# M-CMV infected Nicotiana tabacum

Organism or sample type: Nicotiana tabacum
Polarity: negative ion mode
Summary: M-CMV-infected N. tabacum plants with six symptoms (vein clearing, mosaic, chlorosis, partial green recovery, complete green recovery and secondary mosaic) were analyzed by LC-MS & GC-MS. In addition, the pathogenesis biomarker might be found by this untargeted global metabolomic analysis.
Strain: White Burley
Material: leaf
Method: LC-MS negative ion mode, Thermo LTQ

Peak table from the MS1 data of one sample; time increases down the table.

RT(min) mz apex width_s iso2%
0.56 191.0 6.8e5 2 -
0.56 382.6 1.6e4 2 5
0.57 173.0 4.9e4 2 -
0.59 289.0 3.3e4 3 -
0.59 392.9 1.7e4 2 -
0.59 301.1 5.7e3 3 -
0.60 133.0 3.6e6 3 -
0.60 194.8 4.3e5 3 -
0.60 117.1 1.7e5 2 -
0.60 230.9 1.2e5 2 -
0.60 266.8 1.2e5 3 -
0.60 115.1 1.1e5 3 -
0.60 103.0 8.3e4 3 -
0.60 95.1 5.0e4 5 -
0.60 259.0 4.8e4 3 -
0.60 275.1 3.7e4 3 -
0.60 292.6 3.4e4 3 -
0.60 357.1 2.7e4 2 -
0.60 454.7 1.4e4 2 -
0.60 274.1 1.0e4 4 -
0.60 305.0 9.3e3 2 -
0.60 552.6 5.9e3 2 -
0.60 144.9 1.0e5 3 -
0.60 292.9 2.2e4 3 -
0.60 266.2 1.9e4 3 -
0.60 207.0 1.9e4 3 -
0.60 101.1 1.2e4 3 -
0.60 364.3 1.1e4 2 -
0.60 300.2 5.9e3 3 -
0.61 230.1 3.1e4 1 -
0.61 244.0 2.7e4 1 -
0.61 392.0 7.9e3 2 -
0.61 188.1 6.7e3 3 -
0.61 151.0 5.8e3 3 -
0.62 191.0 5.8e5 2 3
0.62 146.0 3.8e5 2 1
0.62 342.9 2.0e4 1 -
0.62 306.9 1.7e4 3 -
0.62 333.2 1.6e4 2 -
0.62 203.1 1.4e4 3 -
0.62 268.0 1.3e4 3 -
0.62 279.0 1.0e4 2 -
0.62 277.0 9.7e3 2 -
0.62 241.1 6.7e3 2 -
0.62 134.9 6.2e5 2 3
0.62 97.0 5.8e5 2 -
0.62 209.0 2.1e5 2 -
0.62 98.9 1.9e5 2 -
0.62 196.9 5.7e4 2 -
0.62 252.8 4.0e4 2 -
0.62 271.0 3.6e4 2 19
0.62 105.1 3.6e4 2 -
0.62 171.0 3.0e4 2 -
0.62 175.1 2.6e4 2 -
0.62 81.0 2.5e4 2 -
0.62 327.0 2.2e4 1 -
0.62 268.9 1.9e4 2 -
0.62 344.9 1.5e4 3 -
0.62 382.9 1.4e4 2 -
0.62 211.0 1.3e4 2 -
0.62 129.1 1.3e4 2 -
0.62 233.0 1.1e4 3 -
0.62 201.1 9.9e3 2 -
0.62 184.0 9.0e3 2 -
0.62 405.0 8.9e3 3 -
0.62 83.0 8.3e3 1 -
0.62 229.0 8.2e3 3 -
0.62 254.9 8.1e3 2 -
0.62 349.0 7.7e3 2 -
0.62 303.0 7.4e3 4 -
0.62 186.0 7.1e3 2 -
0.62 360.2 6.7e3 3 -
0.62 270.1 6.2e3 1 -
0.63 198.0 2.2e4 2 -
0.63 254.0 1.7e4 2 -
0.63 111.0 9.7e3 3 -
0.63 220.0 8.3e3 1 -
0.63 276.0 8.2e3 3 -
0.63 309.0 7.9e3 3 -
0.63 109.0 7.7e3 3 -
0.63 310.1 7.2e3 3 -
0.64 124.9 3.2e5 3 -
0.64 236.0 2.3e4 2 -
0.64 137.9 1.7e4 2 -
0.64 236.9 1.5e4 2 -
0.64 336.8 1.4e4 2 -
0.64 234.9 1.2e4 2 -
0.64 247.1 8.0e3 5 -
0.64 237.9 7.4e3 2 -
0.64 338.8 6.5e3 2 -
0.64 292.1 6.4e3 3 -
0.64 310.9 6.3e3 2 -
0.64 335.7 5.8e3 3 -
0.64 210.0 3.4e4 3 -
0.64 130.2 1.1e4 3 -
0.64 337.8 1.0e4 2 -
0.64 438.8 9.2e3 2 -
0.64 640.7 7.3e3 2 -
0.64 743.6 7.2e3 3 -
0.64 239.0 7.1e3 2 -
